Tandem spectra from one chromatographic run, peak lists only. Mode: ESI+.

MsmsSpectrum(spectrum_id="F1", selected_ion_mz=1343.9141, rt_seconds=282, mzs=[414.2986, 415.3032, 430.2934, 431.2973, 432.3072, 433.3133, 448.3042, 449.3083, 450.3191, 451.3226, 879.6100, 895.6091, 896.6071, 897.6209, 898.6243, 899.6347, 900.6398, 901.6475], intensities=[21, 4, 100, 28, 28, 6, 71, 21, 28, 6, 1, 2, 1, 10, 5, 16, 7, 2])

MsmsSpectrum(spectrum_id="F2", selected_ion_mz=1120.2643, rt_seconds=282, mzs=[355.2659, 412.2870, 414.2982, 415.3011, 416.3062, 430.2931, 431.2981, 432.3083, 433.3133, 434.3127, 448.3041, 449.3074, 450.3198, 451.3214, 452.3253, 470.2852, 897.6247, 898.6254, 899.6359, 900.6434, 901.6393], intensities=[1, 2, 50, 13, 2, 100, 28, 53, 12, 2, 81, 21, 36, 8, 1, 1, 5, 2, 14, 6, 2])

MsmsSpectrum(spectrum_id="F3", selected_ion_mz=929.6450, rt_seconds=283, mzs=[319.2408, 337.2517, 338.2545, 339.2678, 355.2614, 412.2834, 414.2990, 415.3022, 426.2997, 427.3031, 430.2941, 431.2981, 432.3095, 433.3153, 444.3084, 445.3123, 446.3151, 448.3033, 462.3204, 463.3232, 464.2822, 480.3317], intensities=[6, 24, 6, 7, 9, 4, 46, 15, 43, 12, 14, 5, 13, 4, 100, 29, 5, 3, 21, 6, 4, 10])

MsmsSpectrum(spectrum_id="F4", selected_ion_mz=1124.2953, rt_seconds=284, mzs=[339.2670, 412.2839, 414.2983, 415.3017, 416.3050, 430.2935, 431.2965, 432.3083, 433.3125, 434.3168, 448.3038, 449.3078, 450.3189, 451.3229, 452.3252, 895.6059, 896.6119, 897.6187, 898.6234, 899.6339, 900.6378, 901.6378], intensities=[3, 2, 95, 30, 4, 50, 16, 100, 32, 5, 84, 27, 58, 17, 2, 10, 6, 31, 18, 24, 13, 4])

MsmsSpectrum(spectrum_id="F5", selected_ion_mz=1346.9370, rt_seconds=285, mzs=[412.2798, 414.2984, 415.3024, 416.3056, 430.2934, 431.2977, 432.3083, 433.3137, 434.3176, 448.3043, 449.3077, 450.3188, 451.3232, 452.3258, 879.6104, 895.6043, 896.6086, 897.6188, 898.6229, 899.6311, 900.6366, 901.6384], intensities=[1, 28, 9, 2, 39, 13, 39, 11, 2, 100, 33, 35, 9, 1, 2, 56, 41, 71, 39, 23, 9, 2])

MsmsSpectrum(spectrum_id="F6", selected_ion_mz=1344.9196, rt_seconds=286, mzs=[355.2599, 412.2837, 414.2990, 415.3025, 416.3063, 430.2932, 431.2964, 432.3086, 433.3120, 434.3137, 448.3039, 449.3078, 450.3185, 451.3232, 879.6109, 895.6044, 896.6081, 897.6187, 898.6220, 899.6289, 900.6403], intensities=[1, 2, 32, 9, 1, 49, 14, 35, 9, 1, 100, 29, 23, 5, 1, 24, 14, 25, 12, 7, 2])

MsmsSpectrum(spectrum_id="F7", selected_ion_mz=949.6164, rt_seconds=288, mzs=[126.0240, 208.0651, 321.2559, 339.2661, 340.2686, 354.1690, 414.2996, 415.2986, 430.2953, 431.2965, 432.3097, 448.3038, 464.2809, 465.2847, 466.2813, 467.2863, 482.2907, 483.2950, 484.2953, 486.3147, 500.3035, 501.3055], intensities=[1, 1, 1, 5, 1, 1, 6, 2, 4, 1, 1, 3, 100, 28, 8, 2, 13, 4, 1, 1, 8, 2])

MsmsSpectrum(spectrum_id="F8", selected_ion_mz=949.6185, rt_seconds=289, mzs=[321.2559, 339.2676, 340.2700, 396.2856, 414.2986, 415.3022, 430.2938, 431.3000, 432.3078, 448.3053, 464.2806, 465.2852, 466.2831, 470.2844, 471.3167, 472.2959, 482.2929, 483.2987, 489.3304, 500.3019, 501.3058, 502.3130], intensities=[2, 7, 2, 4, 19, 5, 7, 2, 5, 8, 100, 31, 9, 4, 5, 3, 14, 3, 4, 7, 3, 5])

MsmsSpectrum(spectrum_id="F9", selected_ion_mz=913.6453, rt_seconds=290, mzs=[337.2507, 339.2660, 355.2625, 396.2868, 412.2832, 413.2913, 414.2986, 415.2981, 426.2953, 428.3126, 430.2943, 431.2975, 432.3078, 448.3042, 449.3004, 466.3128, 470.2874, 471.3028, 471.3182, 472.3046, 473.3047, 489.3292], intensities=[25, 20, 15, 14, 46, 12, 79, 23, 14, 14, 100, 25, 24, 53, 14, 10, 70, 24, 26, 34, 10, 18])

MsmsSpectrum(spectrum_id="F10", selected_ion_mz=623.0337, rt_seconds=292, mzs=[287.9466, 289.9431, 291.9426, 311.9496, 331.9537, 351.9591, 353.9549, 373.9605, 393.9704, 395.9675, 413.9768, 415.9738, 416.9627, 455.9901, 457.9832, 475.9938, 477.9880, 478.9847, 540.0076, 541.0055, 558.0172, 623.0328], intensities=[5, 8, 5, 5, 12, 10, 4, 4, 18, 5, 11, 16, 4, 19, 7, 24, 34, 5, 100, 9, 33, 97])

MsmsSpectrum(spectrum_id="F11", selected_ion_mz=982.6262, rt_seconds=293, mzs=[339.2648, 381.3145, 382.3181, 399.3262, 400.3300, 412.2834, 414.2986, 415.3058, 416.3112, 417.3351, 418.3359, 430.2941, 431.2895, 432.3108, 433.3148, 448.3048, 450.3146, 479.2808, 480.2884, 481.2845, 497.2920, 498.2926], intensities=[8, 13, 4, 45, 12, 14, 100, 31, 5, 23, 8, 22, 7, 46, 13, 9, 5, 40, 11, 5, 40, 9])

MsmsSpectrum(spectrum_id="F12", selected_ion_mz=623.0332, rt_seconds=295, mzs=[248.9766, 289.9441, 291.9389, 331.9516, 333.9516, 351.9585, 353.9574, 373.9662, 393.9720, 395.9671, 413.9759, 415.9711, 455.9886, 457.9843, 475.9914, 477.9862, 478.9895, 540.0062, 541.0051, 558.0151, 559.0171, 623.0322], intensities=[4, 7, 5, 11, 5, 8, 6, 4, 24, 5, 14, 16, 23, 8, 26, 43, 6, 97, 14, 34, 6, 100])

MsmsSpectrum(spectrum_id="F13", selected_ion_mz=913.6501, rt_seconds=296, mzs=[158.0821, 161.1337, 172.0970, 175.1495, 201.1636, 321.2560, 337.2518, 339.2667, 340.2698, 412.2835, 413.2866, 414.2979, 415.3019, 428.3138, 429.3176, 430.2943, 431.2973, 432.3079, 446.3248, 447.3279, 448.3062, 464.3362], intensities=[4, 4, 4, 4, 5, 10, 9, 31, 8, 32, 10, 34, 10, 100, 30, 32, 10, 11, 46, 14, 11, 4])

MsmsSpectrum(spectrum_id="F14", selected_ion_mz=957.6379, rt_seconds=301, mzs=[158.0788, 175.1461, 201.1622, 238.1447, 321.2537, 337.2472, 338.2618, 339.2690, 355.2626, 412.2852, 413.2910, 414.2970, 415.3036, 416.3040, 430.2954, 431.2861, 432.3092, 433.3099, 448.3062, 449.3007, 450.3177, 472.3196], intensities=[4, 3, 3, 3, 4, 6, 3, 9, 4, 13, 5, 100, 30, 7, 32, 9, 28, 5, 7, 3, 4, 5])

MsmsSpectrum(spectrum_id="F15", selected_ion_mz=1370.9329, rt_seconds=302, mzs=[414.2986, 432.3091, 433.3132, 450.3202, 451.3217, 472.3014, 473.3054, 474.3107, 921.6175, 922.6210, 923.6218], intensities=[2, 4, 1, 3, 1, 100, 27, 4, 11, 6, 2])

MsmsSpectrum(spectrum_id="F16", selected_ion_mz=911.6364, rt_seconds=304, mzs=[201.1632, 321.2562, 337.2467, 339.2690, 355.2607, 412.2801, 414.2975, 415.3004, 416.3044, 426.2969, 428.3133, 429.3148, 430.2989, 432.3086, 433.3145, 444.3083, 445.3133, 446.3245, 450.3209, 462.3183, 472.3013, 473.3055], intensities=[3, 4, 3, 11, 4, 3, 100, 25, 3, 3, 9, 3, 4, 34, 4, 31, 10, 6, 7, 10, 20, 7])

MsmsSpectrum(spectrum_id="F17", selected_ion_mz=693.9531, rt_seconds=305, mzs=[201.1614, 215.1778, 238.1432, 321.2591, 339.2644, 340.2687, 414.2973, 415.3014, 416.3093, 432.2573, 432.3093, 433.3154, 472.3029, 473.3053, 486.2515, 487.2549, 488.2661, 489.2792, 504.2664, 506.2767, 507.2815, 524.2892], intensities=[4, 3, 3, 4, 12, 4, 100, 25, 5, 3, 14, 5, 23, 5, 17, 5, 23, 4, 5, 24, 7, 7])

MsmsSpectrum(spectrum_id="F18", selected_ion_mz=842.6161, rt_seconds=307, mzs=[158.0804, 175.1482, 201.1632, 215.1781, 229.1590, 229.1944, 252.1608, 321.2559, 339.2668, 340.2709, 414.2982, 415.3026, 416.3068, 430.2878, 432.3081, 433.3114, 450.3182, 451.3278], intensities=[3, 1, 2, 2, 1, 1, 1, 3, 10, 3, 100, 29, 5, 1, 17, 5, 6, 2])

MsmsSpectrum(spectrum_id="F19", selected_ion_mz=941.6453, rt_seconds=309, mzs=[158.0799, 175.1483, 201.1650, 215.1832, 238.1453, 252.1629, 321.2557, 339.2664, 340.2687, 414.2983, 415.3014, 416.3045, 430.2908, 432.3092, 433.3125, 450.3175, 472.3001, 473.3090, 484.3026, 488.2764, 489.2818, 490.3007], intensities=[3, 3, 3, 1, 2, 2, 3, 10, 3, 100, 29, 4, 1, 20, 4, 2, 4, 2, 2, 3, 2, 2])

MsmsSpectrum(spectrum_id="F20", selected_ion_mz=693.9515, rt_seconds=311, mzs=[158.0801, 175.1428, 184.0721, 201.1623, 215.1809, 252.1604, 321.2554, 339.2665, 340.2702, 414.2982, 415.3013, 416.3073, 432.3117, 433.3160, 472.3023, 473.3018, 488.2686, 489.2689, 506.2777, 507.2815, 524.2945, 525.2850], intensities=[5, 3, 2, 5, 3, 2, 5, 13, 4, 100, 27, 5, 12, 3, 43, 11, 23, 6, 30, 7, 8, 3])

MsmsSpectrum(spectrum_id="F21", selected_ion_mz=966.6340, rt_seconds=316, mzs=[201.1634, 215.1781, 321.2572, 339.2692, 340.2722, 383.3296, 401.3405, 402.3425, 414.2986, 415.3022, 416.3033, 430.2957, 432.3090, 433.3091, 450.3172, 451.3247, 463.2883, 466.2969, 472.3035, 473.3092, 481.2950, 482.2996], intensities=[2, 2, 3, 5, 2, 3, 18, 6, 100, 28, 5, 2, 33, 9, 7, 2, 3, 7, 9, 3, 8, 3])

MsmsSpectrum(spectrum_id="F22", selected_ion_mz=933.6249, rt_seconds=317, mzs=[126.0232, 158.0811, 201.1632, 294.2796, 312.2873, 321.2569, 323.2744, 339.2681, 340.2686, 341.2843, 414.2981, 415.3012, 416.3030, 432.3094, 433.3125, 434.3161, 450.3206, 466.2962, 467.3007, 468.2993, 472.3027, 484.3084], intensities=[3, 2, 3, 2, 7, 3, 2, 8, 2, 6, 100, 32, 4, 30, 8, 2, 5, 66, 19, 7, 3, 2])

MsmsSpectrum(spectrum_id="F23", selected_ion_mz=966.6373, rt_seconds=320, mzs=[201.1644, 215.1785, 339.2657, 365.3188, 383.3311, 384.3335, 401.3396, 402.3428, 414.2989, 415.3024, 416.3030, 428.2787, 432.3094, 433.3116, 450.3224, 451.3220, 463.2836, 464.2914, 472.3010, 481.2973, 482.2958, 483.2958], intensities=[3, 2, 6, 5, 9, 3, 30, 10, 100, 29, 4, 2, 38, 11, 10, 3, 7, 2, 2, 38, 10, 4])

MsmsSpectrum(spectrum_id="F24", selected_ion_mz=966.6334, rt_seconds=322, mzs=[201.1636, 339.2680, 365.3195, 383.3301, 384.3315, 401.3400, 402.3433, 414.2989, 415.3021, 416.3040, 432.3093, 433.3130, 450.3201, 451.3234, 463.2865, 472.3027, 473.3060, 481.2967, 482.2993, 483.3015, 514.2943, 514.3448], intensities=[2, 7, 5, 11, 3, 26, 8, 100, 28, 5, 37, 11, 9, 3, 6, 20, 7, 44, 10, 4, 3, 5])

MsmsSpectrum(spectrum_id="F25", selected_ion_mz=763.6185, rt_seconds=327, mzs=[184.0755, 211.2061, 252.2678, 264.2674, 282.2774, 283.2814, 284.2826, 300.2879, 301.2914, 414.2967], intensities=[2, 2, 5, 3, 100, 20, 2, 11, 2, 1])

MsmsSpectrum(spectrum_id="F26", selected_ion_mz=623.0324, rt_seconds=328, mzs=[255.2115, 269.9345, 274.9323, 287.9494, 289.9464, 290.9209, 331.9531, 351.9573, 393.9685, 413.9752, 415.9714, 416.9641, 455.9861, 457.9838, 475.9933, 477.9901, 539.8929, 540.0064, 541.0067, 558.0193, 559.0252, 623.0310], intensities=[5, 7, 5, 7, 8, 5, 15, 7, 25, 17, 23, 6, 20, 8, 25, 47, 6, 100, 10, 43, 6, 88])

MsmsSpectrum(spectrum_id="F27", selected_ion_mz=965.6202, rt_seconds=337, mzs=[104.1071, 184.0715, 414.3026, 457.2320, 458.2348, 459.2360, 494.3204, 495.3257, 516.3038, 517.3073, 518.3149, 519.3241], intensities=[15, 3, 2, 31, 6, 2, 5, 2, 100, 26, 9, 1])

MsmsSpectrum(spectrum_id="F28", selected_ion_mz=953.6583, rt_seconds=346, mzs=[104.1069, 105.1079, 146.9814, 184.0732, 185.0767, 313.2732, 361.2775, 459.2444, 460.2456, 496.3378, 497.3413, 502.2737, 502.3277, 503.3307, 508.3328, 509.3383, 516.3029, 518.3195, 519.3220, 520.3375, 521.3415, 522.3455], intensities=[16, 1, 3, 58, 5, 3, 1, 13, 2, 3, 2, 2, 7, 2, 9, 1, 2, 29, 8, 100, 27, 6])

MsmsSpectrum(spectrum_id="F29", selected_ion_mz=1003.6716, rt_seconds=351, mzs=[104.1078, 184.0733, 185.0759, 459.2419, 478.3304, 483.2380, 490.3310, 494.3209, 496.3376, 497.3423, 508.3369, 509.3421, 510.3431, 514.3494, 515.3558, 516.3085, 516.3453, 518.3193, 520.3358, 521.3469, 542.3232, 543.3328], intensities=[15, 100, 5, 5, 2, 4, 4, 3, 37, 10, 56, 16, 3, 72, 16, 2, 3, 14, 12, 4, 8, 2])

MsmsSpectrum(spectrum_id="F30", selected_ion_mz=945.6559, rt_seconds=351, mzs=[104.1082, 184.0736, 185.0768, 313.2714, 314.2762, 414.2991, 436.2803, 454.2913, 455.2915, 456.3469, 457.3447, 474.3551, 478.3314, 494.3249, 496.3372, 497.3414, 498.3459, 508.3382, 514.3463, 515.3517, 518.3224, 542.3203], intensities=[7, 100, 5, 12, 3, 3, 4, 11, 3, 5, 3, 3, 5, 7, 93, 21, 4, 4, 6, 2, 3, 6])

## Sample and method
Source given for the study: animalia
MS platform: maXis
Preparation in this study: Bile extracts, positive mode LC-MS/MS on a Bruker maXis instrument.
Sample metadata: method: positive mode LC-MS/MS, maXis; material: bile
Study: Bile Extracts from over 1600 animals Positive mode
